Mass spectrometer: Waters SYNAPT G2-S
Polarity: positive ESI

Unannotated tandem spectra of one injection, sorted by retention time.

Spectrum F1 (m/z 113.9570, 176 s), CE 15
mass_to_charge=96.954 intensity=1.00

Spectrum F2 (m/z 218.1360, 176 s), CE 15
mass_to_charge=81.952 intensity=0.04
mass_to_charge=84.075 intensity=0.18
mass_to_charge=85.021 intensity=1.00
mass_to_charge=86.025 intensity=0.07
mass_to_charge=108.970 intensity=0.04
mass_to_charge=116.924 intensity=0.04
mass_to_charge=136.924 intensity=0.12
mass_to_charge=144.096 intensity=0.29
mass_to_charge=156.950 intensity=0.04
mass_to_charge=218.138 intensity=0.18

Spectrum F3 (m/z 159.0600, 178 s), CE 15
mass_to_charge=154.997 intensity=1.00

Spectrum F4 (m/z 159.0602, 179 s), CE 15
mass_to_charge=59.001 intensity=0.27
mass_to_charge=59.887 intensity=0.31
mass_to_charge=84.953 intensity=0.39
mass_to_charge=103.034 intensity=1.00

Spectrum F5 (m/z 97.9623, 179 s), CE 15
mass_to_charge=69.124 intensity=1.00

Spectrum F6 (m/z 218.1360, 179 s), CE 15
mass_to_charge=85.021 intensity=1.00
mass_to_charge=116.924 intensity=0.08
mass_to_charge=136.911 intensity=0.09
mass_to_charge=136.916 intensity=0.07
mass_to_charge=144.096 intensity=0.11
mass_to_charge=159.061 intensity=0.18
mass_to_charge=168.990 intensity=0.07
mass_to_charge=186.965 intensity=0.07
mass_to_charge=210.166 intensity=0.06
mass_to_charge=218.138 intensity=0.58

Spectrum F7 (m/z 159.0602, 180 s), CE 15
mass_to_charge=91.048 intensity=0.35
mass_to_charge=111.531 intensity=0.43
mass_to_charge=111.757 intensity=1.00
mass_to_charge=129.062 intensity=0.47

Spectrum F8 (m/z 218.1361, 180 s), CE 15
mass_to_charge=84.072 intensity=0.13
mass_to_charge=85.022 intensity=1.00
mass_to_charge=102.952 intensity=0.12
mass_to_charge=135.918 intensity=0.07
mass_to_charge=143.067 intensity=0.07
mass_to_charge=144.096 intensity=0.60
mass_to_charge=149.969 intensity=0.07
mass_to_charge=169.808 intensity=0.09
mass_to_charge=204.005 intensity=0.10
mass_to_charge=218.137 intensity=0.30

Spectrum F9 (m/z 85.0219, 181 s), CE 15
mass_to_charge=84.906 intensity=1.00

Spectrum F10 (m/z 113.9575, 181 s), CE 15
mass_to_charge=72.929 intensity=1.00

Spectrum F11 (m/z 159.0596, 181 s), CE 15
mass_to_charge=101.946 intensity=1.00

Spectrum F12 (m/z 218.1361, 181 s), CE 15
mass_to_charge=84.073 intensity=0.06
mass_to_charge=85.022 intensity=1.00
mass_to_charge=97.946 intensity=0.10
mass_to_charge=117.955 intensity=0.09
mass_to_charge=118.913 intensity=0.06
mass_to_charge=135.078 intensity=0.15
mass_to_charge=144.096 intensity=0.21
mass_to_charge=180.001 intensity=0.08
mass_to_charge=204.079 intensity=0.09
mass_to_charge=218.138 intensity=0.31
